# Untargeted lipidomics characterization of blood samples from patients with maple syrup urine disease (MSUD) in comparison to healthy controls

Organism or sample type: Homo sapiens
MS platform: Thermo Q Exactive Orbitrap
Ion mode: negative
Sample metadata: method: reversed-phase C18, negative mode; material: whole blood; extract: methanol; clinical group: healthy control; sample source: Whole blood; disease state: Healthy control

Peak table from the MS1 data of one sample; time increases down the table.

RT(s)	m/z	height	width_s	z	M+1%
25	271.1090	1.1e5	4	-	-
25	592.2896	8.3e4	11	-	-
25	211.1335	5.7e4	6	-	-
25	253.0984	4.8e4	5	-	-
25	612.1481	3.9e4	13	-	-
25	581.2404	3.6e4	3	-	-
25	312.2266	2.7e4	5	-	-
25	249.1495	2.0e4	3	-	-
25	339.1451	1.6e4	2	-	-
26	162.0550	1.5e5	6	-	-
26	287.1504	4.9e4	14	-	-
26	248.0800	3.6e4	7	-	-
26	449.1950	3.6e4	9	-	-
26	481.2444	2.2e4	5	-	-
26	237.1494	1.8e4	4	-	-
26	339.9923	1.7e4	9	-	-
26	295.1916	3.3e4	8	-	-
26	273.1350	2.6e4	7	-	-
26	255.1602	1.3e4	3	-	-
26	550.2799	4.9e4	12	-	-
26	611.2515	4.2e4	4	1	48
26	396.2475	3.3e4	7	-	-
26	305.1432	3.2e4	4	-	-
26	179.1069	2.6e4	6	-	-
26	354.9939	2.1e4	8	-	-
26	455.2476	2.0e4	3	-	-
26	415.2343	1.6e4	5	-	-
27	369.1744	1.8e5	6	1	23
27	167.1068	1.1e5	5	-	-
27	181.1226	4.1e4	5	-	-
27	333.2075	3.4e4	12	-	-
27	397.2056	3.1e4	4	-	-
27	343.1303	2.9e4	5	-	-
27	672.3181	2.6e4	5	-	-
27	165.0547	2.4e4	7	-	-
27	253.1447	2.4e4	5	-	-
27	177.0661	1.8e4	9	-	-
27	143.0814	1.7e4	33	-	-
27	285.2073	1.6e4	4	-	-
27	269.0879	2.6e4	8	-	-
27	170.0814	1.7e4	48	-	-
27	267.1083	1.6e4	12	-	-
27	128.0704	1.5e4	39	-	-
27	181.0862	1.2e4	16	-	-
27	245.1037	1.2e4	3	-	-
28	293.1761	5.0e4	5	-	-
28	652.3477	2.1e4	11	-	-
28	613.1414	1.5e4	6	-	-
28	296.1617	1.2e4	3	-	-
29	309.2074	1.1e5	7	1	21
29	650.3319	4.2e4	9	1	33
29	225.1491	2.2e4	10	-	-
29	354.0617	1.6e4	27	-	-
29	277.0737	1.2e4	4	-	-
29	355.2495	1.2e4	4	-	-
29	215.0324	5.1e4	12	-	-
29	576.2949	3.6e4	15	1	32
29	377.2336	3.1e4	17	-	-
29	451.2109	1.4e4	2	-	-
29	381.2651	1.2e4	4	-	-
29	218.0932	1.1e4	4	-	-
30	630.3072	8.1e4	5	1	36
30	549.2669	4.3e4	13	-	-
30	132.8666	2.2e4	9	-	-
30	217.0294	1.5e4	10	-	-
30	149.0473	4.2e4	5	-	-
30	643.2780	2.1e4	6	-	-
30	540.2389	1.5e4	2	-	-
30	319.0083	1.2e4	20	-	-
30	207.1386	1.2e4	6	-	-
31	353.2337	1.5e5	15	1	22
31	193.1227	1.9e4	8	-	-
31	165.0741	1.4e4	4	-	-
31	134.8637	1.3e4	7	-	-
31	307.2646	9.5e3	3	-	-
31	673.1873	1.9e5	5	1	43
31	301.2175	1.2e4	4	-	-
31	507.2237	7.6e4	4	1	31
31	241.0721	5.6e4	8	2	24
31	168.1021	2.1e4	49	-	-
31	204.0774	1.2e4	4	-	-
31	141.0212	1.2e4	4	-	-
32	483.1520	3.4e4	9	-	-
32	169.1224	3.0e4	11	-	-
32	387.1485	7.4e4	5	1	26
32	362.9701	2.2e4	6	-	-
32	343.1219	1.9e4	4	-	-
32	336.2266	1.5e4	5	-	-
32	718.3185	1.1e4	2	-	-
32	264.8369	1.0e4	3	-	-
32	215.1285	9.4e3	5	-	-
33	318.9802	5.9e4	6	-	-
33	546.2838	2.1e4	3	-	-
33	297.2072	1.8e4	9	-	-
33	173.0923	1.6e4	34	-	-
33	195.1383	1.3e4	6	-	-
33	214.1083	1.1e4	11	-	-
33	251.1150	1.1e4	4	-	-
33	181.0610	1.0e4	5	-	-
33	530.3101	9.9e3	2	-	-
34	202.0286	2.8e4	16	-	-
34	717.3148	2.1e4	6	-	-
34	180.1021	1.4e4	43	-	-
34	321.2074	1.3e4	6	-	-
34	395.1904	1.1e4	3	-	-
34	228.1603	1.1e4	6	-	-
34	164.8945	9.3e3	3	-	-
34	313.2387	8.9e4	11	1	23
34	574.2792	3.3e4	16	-	-
34	327.1354	3.2e4	7	-	-
34	281.2411	1.3e4	15	-	-
34	214.1889	9.8e3	6	-	-
34	335.2232	5.9e4	7	-	-
34	578.3108	1.2e4	5	-	-
34	381.2650	9.4e3	6	-	-
35	459.2605	1.1e5	10	-	-
35	307.1918	1.2e4	5	-	-
35	409.2233	1.1e4	10	-	-
35	145.0759	1.0e4	9	-	-
35	142.9237	9.6e3	4	-	-
35	226.1810	1.6e4	5	-	-
35	510.2841	1.2e4	11	-	-
35	387.0266	1.1e4	6	-	-
35	249.1495	1.0e4	3	-	-
36	391.2859	2.7e4	4	-	-
36	318.2288	9.7e3	5	-	-
36	215.1649	8.6e3	7	-	-
36	187.1080	7.5e3	4	-	-
36	286.2027	1.8e4	6	-	-
36	205.1227	1.4e4	14	-	-
36	339.9925	1.1e4	7	-	-
36	241.1556	9.4e3	4	-	-
36	613.1424	8.6e3	5	-	-
37	498.2899	9.1e4	5	1	30
37	208.0974	2.4e4	6	-	-
37	337.2385	1.1e4	7	-	-
37	182.1178	1.0e4	55	-	-
37	148.0756	8.6e3	6	-	-
37	610.3366	9.2e4	14	1	34
37	451.2339	1.1e4	10	-	-
37	315.1820	1.0e4	15	-	-
37	158.8920	8.0e3	3	-	-
38	460.2639	2.7e4	11	-	-
38	492.2371	2.3e4	9	-	-
38	310.1775	1.3e4	33	-	-
38	449.1503	1.0e4	3	-	-
38	309.2802	1.0e4	8	-	-
38	286.1663	9.2e3	8	-	-
38	221.1213	8.7e3	3	-	-
38	141.0214	7.6e3	3	-	-
38	530.2526	1.0e4	5	-	-
38	204.9399	7.7e3	6	-	-
39	203.0225	1.4e5	132	1	9
39	724.1844	2.1e4	14	-	-
39	159.8929	1.5e4	41	-	-
39	664.1634	1.2e4	8	-	-
39	315.2542	7.8e3	3	-	-
40	232.1090	1.3e4	31	-	-
40	349.0057	9.7e3	3	-	-
40	418.1776	9.7e3	7	-	-
40	156.8938	1.5e4	39	-	-
40	267.1716	1.4e4	26	-	-
40	299.2594	8.9e3	5	-	-
40	251.1514	8.4e3	4	-	-
40	329.2336	7.8e3	3	-	-
41	508.2682	4.9e4	16	-	-
41	237.1244	1.4e4	37	-	-
41	212.1116	1.2e4	36	-	-
41	298.9319	1.0e4	14	-	-
41	162.0479	9.8e3	22	-	-
41	416.3104	9.1e3	3	-	-
41	225.1356	7.0e3	2	-	-
42	156.1020	1.3e4	45	-	-
42	226.1446	9.1e3	7	-	-
42	509.2718	1.6e4	15	-	-
42	218.1295	1.1e4	7	-	-
42	198.0959	1.1e4	8	-	-
42	387.0267	1.1e4	6	-	-
42	313.2293	2.1e4	14	-	-
43	195.1384	1.2e4	27	-	-
43	174.9331	8.4e3	4	-	-
43	221.1291	2.1e4	38	-	-
43	160.0605	1.5e4	44	-	-
43	233.1405	1.0e4	7	-	-
43	254.1510	1.0e4	5	-	-
43	256.1203	1.0e4	17	-	-
43	197.1541	9.3e3	4	-	-
43	202.0722	9.0e3	5	-	-
44	248.0800	2.2e5	14	2	32
44	497.1677	1.3e5	15	1	29
44	249.0776	2.7e4	7	-	-
44	393.2268	1.8e4	16	-	-
44	307.2646	1.0e4	7	-	-
44	191.1013	8.6e3	5	-	-
44	129.0180	7.7e3	8	-	-
44	267.1141	1.9e5	9	1	17
44	183.0767	3.6e4	42	-	-
44	171.1130	2.1e4	34	-	-
44	160.8917	1.7e4	39	-	-
44	205.0977	1.7e4	30	-	-
44	244.1201	1.6e4	34	-	-
44	154.1056	1.6e4	29	-	-
44	409.1999	1.6e4	12	-	-
44	193.1227	1.1e4	9	-	-
44	209.1039	1.1e4	14	-	-
44	323.2229	9.0e3	5	-	-
45	162.8924	2.3e4	46	-	-
45	130.0497	1.7e4	46	-	-
45	142.0861	1.2e4	33	-	-
45	150.0743	1.0e4	26	-	-
45	150.0298	8.6e3	3	-	-
45	132.0653	8.2e3	16	-	-
45	283.1105	1.7e4	7	-	-
45	311.2958	1.0e4	11	-	-
45	149.0345	9.3e3	11	-	-
46	237.1356	1.2e4	17	-	-
46	572.2632	1.1e4	7	-	-
46	201.0613	8.6e3	3	-	-
46	158.0351	7.9e3	2	-	-
46	447.1346	5.6e4	8	1	23
46	380.2528	1.3e4	24	-	-
46	211.0974	9.5e3	10	-	-
47	183.1382	1.9e4	16	-	-
47	133.0129	1.4e4	25	-	-
47	262.9553	9.7e3	5	-	-
47	213.0770	9.3e3	5	-	-
47	174.9331	9.1e3	3	-	-
47	167.0817	8.2e4	44	-	-
47	146.0712	4.0e4	38	-	-
47	182.0815	2.5e4	44	-	-
47	179.1011	2.4e4	33	-	-
47	180.1134	1.9e4	36	-	-
47	188.0921	1.7e4	39	-	-
47	152.0454	1.6e4	36	-	-
47	238.1560	1.6e4	29	-	-
47	225.1606	1.4e4	31	-	-
47	146.0348	1.3e4	25	-	-
47	258.1358	1.3e4	21	-	-
47	223.1197	1.2e4	15	-	-
47	278.1512	1.2e4	5	-	-
47	158.0713	1.2e4	26	-	-
47	140.0453	1.1e4	15	-	-
47	200.0928	1.1e4	34	-	-
47	449.1505	1.0e4	3	-	-
47	196.0973	8.0e3	4	-	-
48	243.1347	1.6e4	39	-	-
48	249.1495	1.3e4	2	-	-
48	611.2514	1.2e4	7	-	-
48	145.0760	1.1e4	17	-	-
48	270.2521	1.0e4	10	-	-
48	190.0615	9.1e3	16	-	-
48	173.0711	8.7e3	7	-	-
48	241.1444	7.5e3	5	-	-
48	533.2711	1.0e4	3	-	-
48	191.1012	1.0e4	11	-	-
48	499.1631	1.1e4	11	-	-
49	125.0707	7.7e4	42	-	-
49	182.0927	4.0e4	39	-	-
49	216.1237	3.9e4	49	-	-
49	238.1196	2.8e4	40	-	-
49	138.0660	2.8e4	39	-	-
49	144.0556	2.5e4	38	-	-
49	171.0766	2.4e4	44	-	-
49	177.0773	2.3e4	23	-	-
49	147.0553	2.2e4	29	-	-
49	245.1403	1.5e4	28	-	-
49	308.1618	1.5e4	29	-	-
49	175.0868	1.4e4	33	-	-
49	207.0881	1.3e4	23	-	-
49	156.0557	1.1e4	29	-	-
49	178.0977	2.3e5	44	-	-
49	164.0819	1.4e5	44	1	11
49	127.0864	1.1e5	42	1	10
49	149.0709	1.1e5	45	-	-
49	137.0708	8.2e4	47	-	-
49	153.0659	4.5e4	45	-	-
49	145.0510	4.0e4	16	-	-
49	210.1244	3.1e4	28	-	-
49	127.0500	3.0e4	41	-	-
49	147.0666	2.7e4	34	-	-
49	169.0610	2.5e4	44	-	-
49	172.0970	2.3e4	43	-	-
49	133.0395	2.2e4	40	-	-
49	179.0928	2.2e4	34	-	-
49	195.0769	1.8e4	28	-	-
49	249.1357	1.7e4	38	-	-
49	229.1189	1.5e4	37	-	-
49	232.1200	1.5e4	16	-	-
49	159.0139	1.4e4	37	-	-
49	151.0695	1.4e4	30	-	-
49	251.1150	1.2e4	25	-	-
49	218.1296	1.2e4	15	-	-
49	260.1405	1.2e4	13	-	-
49	322.1774	1.1e4	13	-	-
49	463.3072	1.0e4	4	-	-
49	174.0766	1.0e4	13	-	-
49	246.1356	9.7e3	15	-	-
49	218.1042	9.5e3	7	-	-
49	188.1285	9.2e3	14	-	-
50	151.0502	5.9e4	45	-	-
50	134.0347	4.0e4	40	-	-
50	224.1403	3.4e4	41	-	-
50	188.0822	3.1e4	37	-	-
50	192.0771	2.9e4	41	-	-
50	213.1241	2.0e4	37	-	-
50	199.1082	2.0e4	36	-	-
50	161.0822	1.5e4	32	-	-
50	133.0508	1.4e4	31	-	-
50	141.0178	1.1e4	5	-	-
50	214.1084	1.1e4	18	-	-
50	164.8945	1.1e4	32	-	-
50	161.8931	1.0e4	27	-	-
50	144.0484	9.5e3	7	-	-
50	159.0765	8.9e3	7	-	-
50	289.1302	7.8e3	6	-	-
50	239.1287	7.6e3	3	-	-
50	305.1618	7.5e3	7	-	-
50	379.2493	4.8e4	21	-	-
50	136.0504	3.3e4	36	-	-
50	131.0352	3.0e4	22	-	-
50	137.0344	2.3e4	41	-	-
50	226.1197	2.2e4	37	-	-
50	221.1040	2.0e4	19	-	-
50	158.0813	2.0e4	43	-	-
50	186.0776	1.5e4	20	-	-
50	135.8936	1.4e4	34	-	-
50	204.0773	1.3e4	25	-	-
50	160.0870	1.1e4	11	-	-
50	282.1461	1.1e4	20	-	-
50	215.1033	1.0e4	12	-	-
50	158.8921	8.7e3	9	-	-
50	212.0932	8.1e3	4	-	-
51	153.1023	1.3e5	48	-	-
51	197.0925	8.3e4	46	-	-
51	166.0976	5.9e4	41	-	-
51	412.9667	5.5e4	4	-	-
51	162.0663	4.8e4	38	-	-
51	257.1506	3.9e4	45	-	-
51	141.0657	3.4e4	41	-	-
51	157.0511	3.4e4	22	-	-
51	194.0816	3.2e4	9	-	-
51	231.1346	2.8e4	41	-	-
51	180.0770	2.7e4	38	-	-
51	166.0612	2.5e4	37	-	-
51	185.0924	2.3e4	40	-	-
51	157.0608	2.2e4	46	-	-
51	131.0602	1.8e4	35	-	-
51	160.0506	1.8e4	36	-	-
51	210.0880	1.6e4	33	-	-
51	218.0932	1.6e4	25	-	-
51	170.0926	1.5e4	30	-	-
51	240.1353	1.5e4	29	-	-
51	198.0775	1.5e4	24	-	-
51	125.0343	1.4e4	29	-	-
51	206.1294	1.3e4	15	-	-
51	271.1666	1.3e4	38	-	-
51	198.0879	1.3e4	36	-	-
51	187.0615	1.3e4	35	-	-
51	216.1139	1.2e4	26	-	-
51	156.0767	1.1e4	27	-	-
51	184.1084	1.1e4	12	-	-
51	226.1446	1.0e4	12	-	-
51	163.0503	9.3e3	14	-	-
51	301.2174	7.3e3	4	-	-
51	368.9767	6.8e4	5	-	-
51	156.0656	2.4e4	49	-	-
51	277.1670	1.4e4	18	-	-
51	294.1462	1.0e4	18	-	-
51	251.1513	1.0e4	14	-	-
51	216.0884	9.8e3	13	-	-
51	202.0723	9.2e3	8	-	-
51	219.1136	8.8e3	12	-	-
51	126.0740	8.1e3	8	-	-
51	205.0724	1.0e4	27	-	-
51	298.9319	9.3e3	18	-	-
51	225.1357	8.8e3	3	-	-
51	331.2646	8.2e3	2	-	-
51	159.0554	8.0e3	3	-	-
52	192.1136	4.5e4	39	-	-
52	138.0548	4.3e4	49	-	-
52	248.1405	3.8e4	39	-	-
52	191.0931	3.6e4	36	-	-
52	202.0980	3.2e4	35	-	-
52	152.0818	2.9e4	40	-	-
52	219.1247	2.5e4	36	-	-
52	193.1088	2.2e4	34	-	-
52	175.0616	2.0e4	34	-	-
52	227.1398	1.4e4	31	-	-
52	245.1504	1.3e4	29	-	-
52	230.1044	1.3e4	27	-	-
52	155.0452	1.2e4	31	-	-
52	227.1034	1.1e4	5	-	-
52	303.1458	9.6e3	3	-	-
52	233.1406	9.6e3	11	-	-
52	158.0350	9.3e3	2	-	-
52	150.0662	1.7e5	46	-	-
52	143.0450	1.6e5	39	-	-
52	211.1084	1.0e5	49	-	-
52	230.1395	7.5e4	51	-	-
52	155.0816	6.6e4	43	-	-
